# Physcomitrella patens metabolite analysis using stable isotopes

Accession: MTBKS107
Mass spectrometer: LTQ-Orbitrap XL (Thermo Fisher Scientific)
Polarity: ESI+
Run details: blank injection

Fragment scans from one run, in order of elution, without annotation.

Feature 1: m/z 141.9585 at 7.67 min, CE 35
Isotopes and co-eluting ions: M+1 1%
m/z           Intensität
98.0772       100
113.9968      10

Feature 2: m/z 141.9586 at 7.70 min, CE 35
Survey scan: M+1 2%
m/z           Intensität
98.0026       100
114.0196      10

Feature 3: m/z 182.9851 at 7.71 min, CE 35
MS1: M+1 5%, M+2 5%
m/z           Intensität
142.0055      100
139.0632      3

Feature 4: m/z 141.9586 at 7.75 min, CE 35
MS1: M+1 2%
m/z           Intensität
98.0515       100
114.0130      10

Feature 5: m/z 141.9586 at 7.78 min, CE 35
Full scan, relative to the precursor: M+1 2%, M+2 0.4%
m/z           Intensität
98.0537       100
114.1415      9

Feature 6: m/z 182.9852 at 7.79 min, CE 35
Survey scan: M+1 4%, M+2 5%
m/z           Intensität
141.9882      100
139.0488      3

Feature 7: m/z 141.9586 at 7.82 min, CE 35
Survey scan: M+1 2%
m/z           Intensität
98.0423       100
113.9842      11

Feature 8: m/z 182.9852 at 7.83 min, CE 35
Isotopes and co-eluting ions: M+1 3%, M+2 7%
m/z           Intensität
142.0180      100
139.1367      3
165.0025      2

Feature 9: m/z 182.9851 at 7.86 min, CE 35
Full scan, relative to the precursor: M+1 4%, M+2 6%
m/z           Intensität
141.9862      100
139.0330      3
165.0806      2

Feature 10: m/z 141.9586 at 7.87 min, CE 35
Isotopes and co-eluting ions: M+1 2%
m/z           Intensität
98.0308       100
113.9603      10

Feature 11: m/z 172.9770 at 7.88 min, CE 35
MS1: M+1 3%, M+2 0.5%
m/z           Intensität
127.0238      100
142.9815      92
132.0431      28
129.0204      10
155.0906      4
114.0510      3
115.1482      2
145.1402      2

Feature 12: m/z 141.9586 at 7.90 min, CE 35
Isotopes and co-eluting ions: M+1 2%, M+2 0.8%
m/z           Intensität
98.0633       100
114.0023      11

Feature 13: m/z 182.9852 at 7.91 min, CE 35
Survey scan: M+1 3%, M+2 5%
m/z           Intensität
141.9780      100
138.9169      3

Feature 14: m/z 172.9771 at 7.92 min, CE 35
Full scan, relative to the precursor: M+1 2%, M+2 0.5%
m/z           Intensität
126.9775      100
142.9436      92
132.0309      32
129.0650      10
155.0956      5
145.0323      3
97.1178       2

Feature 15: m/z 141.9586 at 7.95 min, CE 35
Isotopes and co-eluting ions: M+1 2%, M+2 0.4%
m/z           Intensität
98.0482       100
114.0517      10

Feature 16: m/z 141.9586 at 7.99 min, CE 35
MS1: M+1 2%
m/z           Intensität
98.0420       100
114.0063      9

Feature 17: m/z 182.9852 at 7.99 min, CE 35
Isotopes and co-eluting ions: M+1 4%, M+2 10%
m/z           Intensität
142.0013      100
139.0655      3

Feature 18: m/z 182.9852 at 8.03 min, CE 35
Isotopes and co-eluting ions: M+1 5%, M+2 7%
m/z           Intensität
141.9989      100
139.0735      4
165.2145      2

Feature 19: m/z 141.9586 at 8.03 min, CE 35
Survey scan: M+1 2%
m/z           Intensität
98.0626       100
114.0113      11

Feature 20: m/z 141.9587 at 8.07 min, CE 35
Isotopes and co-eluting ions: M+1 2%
m/z           Intensität
98.0705       100
113.9836      10

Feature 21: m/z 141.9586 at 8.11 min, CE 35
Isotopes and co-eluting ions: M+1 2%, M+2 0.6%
m/z           Intensität
98.0510       100
114.0638      11

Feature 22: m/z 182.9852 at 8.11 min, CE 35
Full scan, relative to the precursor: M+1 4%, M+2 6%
m/z           Intensität
142.0108      100
139.1369      3
165.0224      3

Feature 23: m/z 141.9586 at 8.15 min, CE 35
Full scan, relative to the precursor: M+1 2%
m/z           Intensität
98.0470       100
113.9894      11

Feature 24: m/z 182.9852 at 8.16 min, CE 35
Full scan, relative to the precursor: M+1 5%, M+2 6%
m/z           Intensität
142.0213      100
139.0457      4
159.8062      2

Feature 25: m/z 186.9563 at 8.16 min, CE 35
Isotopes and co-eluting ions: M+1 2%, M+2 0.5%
m/z           Intensität
145.9726      100
114.9990      30
142.9134      28
125.0357      25
97.0505       17
163.9414      10
128.9884      9
169.1491      4

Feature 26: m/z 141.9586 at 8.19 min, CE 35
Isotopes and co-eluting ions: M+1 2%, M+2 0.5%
m/z           Intensität
98.0628       100
113.9995      10

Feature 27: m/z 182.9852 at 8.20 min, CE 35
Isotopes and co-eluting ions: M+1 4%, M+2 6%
m/z           Intensität
142.0063      100
139.0479      3

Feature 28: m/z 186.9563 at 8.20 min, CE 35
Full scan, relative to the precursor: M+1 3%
m/z           Intensität
145.9597      100
115.0362      31
142.9251      25
124.9890      23
97.0482       18
163.9693      9
129.0860      9
169.0470      2

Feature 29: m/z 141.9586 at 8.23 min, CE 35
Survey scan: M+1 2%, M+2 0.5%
m/z           Intensität
98.0315       100
113.9763      10

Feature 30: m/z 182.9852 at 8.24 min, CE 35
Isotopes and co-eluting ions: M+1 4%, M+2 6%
m/z           Intensität
142.0119      100
139.0493      3
